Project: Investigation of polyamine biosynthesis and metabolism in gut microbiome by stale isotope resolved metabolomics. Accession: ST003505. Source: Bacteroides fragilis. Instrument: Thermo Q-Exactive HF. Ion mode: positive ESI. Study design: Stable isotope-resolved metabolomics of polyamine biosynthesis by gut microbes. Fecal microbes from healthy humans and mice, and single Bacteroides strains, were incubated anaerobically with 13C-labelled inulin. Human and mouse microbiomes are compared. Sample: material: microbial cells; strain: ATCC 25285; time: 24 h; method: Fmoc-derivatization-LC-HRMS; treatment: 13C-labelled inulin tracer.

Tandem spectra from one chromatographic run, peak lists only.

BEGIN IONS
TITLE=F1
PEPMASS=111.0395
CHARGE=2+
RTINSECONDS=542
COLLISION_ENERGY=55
69.0707 100
96.5311 97
105.5367 90
65.5275 73
70.9426 72
88.0678 70
96.8380 69
60.8112 69
116.2852 69
124.6289 66
END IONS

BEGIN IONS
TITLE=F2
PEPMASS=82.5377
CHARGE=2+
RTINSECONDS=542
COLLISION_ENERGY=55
56.9657 100
71.0299 31
67.5106 19
55.0551 16
82.5378 13
100.0250 11
80.0351 8
76.5160 8
79.0187 8
71.5302 6
END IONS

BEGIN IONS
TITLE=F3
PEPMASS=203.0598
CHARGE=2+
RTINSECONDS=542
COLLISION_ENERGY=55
179.0860 100
178.0779 60
180.0891 22
56.9656 20
128.0022 20
146.0126 17
176.0233 13
160.0283 9
158.0126 8
142.0177 6
END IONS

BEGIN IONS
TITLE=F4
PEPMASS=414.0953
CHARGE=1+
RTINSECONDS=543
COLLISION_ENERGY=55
179.0858 100
178.0779 58
134.0394 49
132.0238 23
119.0858 22
61.0115 16
116.0290 9
157.0553 8
180.0889 7
135.0234 6
END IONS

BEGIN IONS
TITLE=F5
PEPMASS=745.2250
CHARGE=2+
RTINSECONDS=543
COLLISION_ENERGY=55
179.0857 100
178.0779 44
273.0436 22
241.0537 21
180.0891 11
271.0643 8
292.1010 8
253.0538 7
259.0643 7
255.0330 7
END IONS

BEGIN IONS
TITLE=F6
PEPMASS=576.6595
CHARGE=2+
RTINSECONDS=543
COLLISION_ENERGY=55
179.0858 100
178.0778 50
241.0536 16
273.0435 15
180.0891 13
224.0266 6
253.0537 6
271.0644 5
259.0645 5
255.0332 5
END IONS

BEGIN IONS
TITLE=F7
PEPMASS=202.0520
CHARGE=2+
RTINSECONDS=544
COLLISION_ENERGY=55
179.0859 100
178.0779 56
128.0022 29
146.0126 27
176.0232 21
180.0891 16
158.0127 14
56.9656 7
169.0287 5
END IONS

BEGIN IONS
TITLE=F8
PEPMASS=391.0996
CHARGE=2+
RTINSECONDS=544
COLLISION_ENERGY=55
179.0859 100
178.0779 66
241.0538 14
180.0892 13
273.0436 12
56.9657 10
224.0266 6
165.0702 5
206.0161 5
END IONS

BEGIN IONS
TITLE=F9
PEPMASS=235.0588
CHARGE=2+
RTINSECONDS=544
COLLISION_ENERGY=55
179.0860 100
144.0334 60
134.0395 52
178.0780 51
167.0859 39
165.0700 34
166.0784 26
56.9657 25
132.0238 23
195.0806 23
END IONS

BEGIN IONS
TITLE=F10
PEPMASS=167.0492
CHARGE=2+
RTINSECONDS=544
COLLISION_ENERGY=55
165.0701 100
152.0622 50
84.9604 32
128.9511 8
55.9352 7
120.0812 6
178.0781 6
102.9709 6
56.9657 5
144.0333 5
END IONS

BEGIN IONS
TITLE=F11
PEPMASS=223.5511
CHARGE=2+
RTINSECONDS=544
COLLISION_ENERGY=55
179.0860 100
178.0780 43
128.0022 26
180.0892 20
176.0233 20
146.0126 19
56.9656 17
158.0127 15
93.0705 11
165.0702 5
END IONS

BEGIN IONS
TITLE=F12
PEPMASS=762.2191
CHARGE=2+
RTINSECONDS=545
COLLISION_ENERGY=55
179.0858 100
178.0779 45
273.0436 16
241.0538 16
180.0891 11
271.0643 6
253.0539 6
250.0059 6
224.0267 5
255.0331 5
END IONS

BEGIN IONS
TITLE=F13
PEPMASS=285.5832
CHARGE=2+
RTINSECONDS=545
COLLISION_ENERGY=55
179.0859 100
178.0779 69
172.0282 20
256.2639 19
154.0178 16
56.9656 16
190.0390 16
180.0890 12
57.0707 10
56.0504 9
END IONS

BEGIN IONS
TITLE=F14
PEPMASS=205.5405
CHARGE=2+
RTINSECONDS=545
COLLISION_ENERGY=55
179.0859 100
178.0779 66
128.0022 34
146.0126 30
176.0232 21
180.0891 14
158.0126 14
56.9656 12
149.0234 6
169.0288 5
END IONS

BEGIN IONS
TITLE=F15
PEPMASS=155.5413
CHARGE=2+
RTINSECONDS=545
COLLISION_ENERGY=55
72.9379 100
113.9641 86
90.9483 54
131.9745 34
132.0238 11
108.9587 8
70.0659 4
END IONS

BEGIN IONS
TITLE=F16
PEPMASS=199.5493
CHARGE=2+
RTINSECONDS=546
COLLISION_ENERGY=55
74.0972 100
155.0769 83
125.0028 78
304.8624 58
153.0703 57
97.0082 57
106.9924 52
179.0861 47
304.8843 47
154.0283 46
END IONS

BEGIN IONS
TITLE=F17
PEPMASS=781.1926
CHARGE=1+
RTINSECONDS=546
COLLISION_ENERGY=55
273.0435 100
241.0538 96
56.9656 49
179.0859 33
255.0330 32
259.0645 27
178.0780 24
291.0541 23
112.9914 19
131.0018 18
END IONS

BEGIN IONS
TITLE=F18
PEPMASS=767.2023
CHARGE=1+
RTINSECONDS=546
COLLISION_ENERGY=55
179.0858 100
178.0779 61
134.0395 27
61.0115 19
210.0377 19
132.0238 19
192.0272 16
164.0322 9
180.0890 8
116.0292 5
END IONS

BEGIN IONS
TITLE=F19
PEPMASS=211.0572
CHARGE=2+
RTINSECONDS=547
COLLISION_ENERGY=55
179.0861 100
178.0779 70
180.0892 28
56.9657 19
304.8768 16
70.0659 15
182.0683 14
165.0701 7
86.0971 7
143.9746 6
END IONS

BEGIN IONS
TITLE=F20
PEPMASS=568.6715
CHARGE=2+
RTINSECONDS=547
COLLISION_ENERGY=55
179.0858 100
178.0779 47
180.0891 12
104.0533 8
255.0870 6
356.1169 6
165.0700 5
133.0319 5
END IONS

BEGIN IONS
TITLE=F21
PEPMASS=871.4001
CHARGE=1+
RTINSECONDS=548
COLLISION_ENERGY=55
292.1270 100
439.1952 100
195.0742 99
179.0858 69
536.2482 49
393.1899 34
178.0780 31
290.1113 25
249.0848 23
291.1428 20
END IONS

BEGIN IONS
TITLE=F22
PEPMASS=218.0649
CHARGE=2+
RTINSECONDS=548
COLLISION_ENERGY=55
179.0860 100
178.0780 56
180.0890 25
186.9613 18
204.9720 12
141.9952 10
177.0701 8
203.1433 7
165.0702 7
202.9828 6
END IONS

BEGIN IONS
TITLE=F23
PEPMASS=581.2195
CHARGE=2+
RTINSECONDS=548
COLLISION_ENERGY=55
179.0858 100
178.0779 44
180.0891 10
330.1126 8
340.0970 4
312.1021 4
END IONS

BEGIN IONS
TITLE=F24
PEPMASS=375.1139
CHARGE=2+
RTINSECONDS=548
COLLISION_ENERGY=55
179.0859 100
178.0778 48
180.0892 36
181.0922 12
273.0434 10
241.0535 7
255.0332 4
57.0707 4
56.0504 4
END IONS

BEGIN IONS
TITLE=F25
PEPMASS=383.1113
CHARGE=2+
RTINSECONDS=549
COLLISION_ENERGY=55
179.0860 100
180.0891 52
178.0779 41
70.0659 13
86.0971 13
129.1025 13
56.9656 9
165.0698 6
160.0552 4
127.0868 4
END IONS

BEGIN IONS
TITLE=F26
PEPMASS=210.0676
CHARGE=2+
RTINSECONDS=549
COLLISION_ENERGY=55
179.0859 100
178.0779 53
56.9657 31
180.0892 16
181.0650 10
174.0440 9
146.0491 9
156.0334 7
144.0334 6
192.0546 4
END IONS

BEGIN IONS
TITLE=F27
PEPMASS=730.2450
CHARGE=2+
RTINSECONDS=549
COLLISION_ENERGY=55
179.0858 100
178.0779 46
273.0436 20
241.0538 17
180.0891 12
271.0643 12
253.0538 11
259.0644 6
255.0333 5
291.0540 5
END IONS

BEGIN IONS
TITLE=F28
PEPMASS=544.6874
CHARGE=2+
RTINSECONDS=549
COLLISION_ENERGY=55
179.0858 100
178.0779 47
273.0435 18
241.0537 16
180.0891 15
271.0642 13
253.0538 11
259.0643 6
291.0541 5
175.0279 4
END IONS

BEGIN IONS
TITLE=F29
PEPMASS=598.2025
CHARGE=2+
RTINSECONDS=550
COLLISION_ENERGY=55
179.0859 100
178.0780 50
119.0859 25
180.0892 15
241.0538 11
273.0434 8
143.0018 8
161.0124 7
107.0859 5
98.9759 4
END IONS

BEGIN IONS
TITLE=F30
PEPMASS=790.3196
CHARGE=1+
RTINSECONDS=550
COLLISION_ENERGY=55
179.0861 100
338.0815 99
178.0780 79
356.0921 50
272.0557 37
273.0432 36
229.0499 31
241.0532 30
56.9656 25
384.0864 23
END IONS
